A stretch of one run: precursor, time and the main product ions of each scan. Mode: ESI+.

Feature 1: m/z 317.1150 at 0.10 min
BEGIN PEAKS
317.1147:100
256.9620:57
282.2509:8
98.9750:6
214.9534:6
88.1107:5
300.1800:4
298.9460:4
128.9529:4
196.9146:4
197.0062:4
300.2679:4
282.2114:3
300.1456:3
154.9336:3
234.9128:3
258.2504:2
59.0619:2
END PEAKS

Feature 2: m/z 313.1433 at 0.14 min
BEGIN PEAKS
149.0224:100
91.0554:71
313.1442:60
205.0855:32
121.0281:3
59.0636:3
170.0398:2
239.0720:2
END PEAKS

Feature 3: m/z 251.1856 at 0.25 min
BEGIN PEAKS
149.0206:100
177.0526:21
233.1144:13
121.0279:12
205.1175:9
149.0576:9
59.0513:7
205.0799:5
128.9499:5
117.0891:2
233.1383:2
END PEAKS

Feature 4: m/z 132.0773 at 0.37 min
BEGIN PEAKS
132.0750:100
86.0985:72
90.0568:24
90.9775:13
69.0722:11
86.0637:7
115.0913:7
58.0723:5
114.1288:4
97.0802:3
73.0433:3
114.0524:3
END PEAKS

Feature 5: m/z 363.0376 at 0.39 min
BEGIN PEAKS
363.0358:100
276.9988:51
280.8963:4
131.0071:4
116.8906:2
132.0174:1
END PEAKS

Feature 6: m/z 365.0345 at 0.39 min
BEGIN PEAKS
365.0349:100
278.9966:39
131.0079:4
283.0313:3
283.0942:2
282.8955:1
132.0143:1
283.0096:1
201.0489:1
201.0801:1
200.9536:1
166.9530:1
307.0488:1
112.8950:1
62.9836:1
END PEAKS

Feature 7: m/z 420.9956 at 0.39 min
BEGIN PEAKS
363.0351:100
420.9924:89
277.0017:44
380.0137:39
114.8928:17
278.8967:13
339.0434:11
339.0054:9
361.1134:8
339.1213:8
175.0305:7
112.8936:7
256.8484:6
361.0415:6
280.9000:6
379.0223:5
80.9498:5
338.9021:4
END PEAKS

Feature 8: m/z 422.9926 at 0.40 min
BEGIN PEAKS
363.0358:100
422.9932:69
277.0013:38
365.0345:34
382.0089:21
278.9974:17
340.9985:12
341.1316:11
243.0101:10
341.0515:8
325.0293:7
324.9054:7
177.0462:7
176.9913:7
341.0730:6
131.0077:4
280.9077:4
226.9878:4
END PEAKS

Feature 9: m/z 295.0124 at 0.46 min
BEGIN PEAKS
295.0132:100
277.2149:8
162.0392:7
136.9403:6
114.8939:5
221.1190:4
225.1077:3
212.0298:3
212.8470:2
253.0980:2
278.1820:2
112.8982:2
277.1432:2
171.1200:2
213.0776:2
213.1491:1
201.0508:1
277.1766:1
END PEAKS

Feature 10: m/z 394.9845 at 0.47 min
BEGIN PEAKS
394.9818:100
308.9465:7
269.0311:4
335.2047:4
297.1232:3
231.0724:3
335.0757:3
226.9867:3
313.1024:2
313.0684:2
313.1388:2
312.9166:2
313.0083:2
351.0312:1
136.9356:1
313.0356:1
296.9231:1
176.8679:1
END PEAKS

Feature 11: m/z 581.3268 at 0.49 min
BEGIN PEAKS
581.3256:100
283.1063:41
295.1049:29
253.0954:11
537.2433:11
241.0962:8
522.2209:6
303.1165:6
463.2099:5
297.1212:5
508.2084:2
251.1183:2
566.2236:2
301.1368:2
572.9008:2
563.2381:2
572.4028:2
521.2128:1
END PEAKS

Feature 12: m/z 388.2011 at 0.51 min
BEGIN PEAKS
105.0711:100
106.0741:59
121.0659:14
122.0685:8
282.1041:8
129.0542:7
268.1246:6
371.3131:6
370.1750:6
267.1228:5
147.0626:4
119.0510:4
130.0590:3
370.2412:3
335.2732:3
281.1003:2
79.0539:2
111.0457:2
END PEAKS

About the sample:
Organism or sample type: Homo sapiens
Material: serum
Time: 12 months
Clinical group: fatty liver disease (NAFLD)
Treatment: subcutaneous leptin
Method: positive mode QTOF
Title: Metabolomics Workbench ST000677 - GNPS - Nonalcoholic steatohepatitis (NASH) changes with S.Q. Leptin administrations
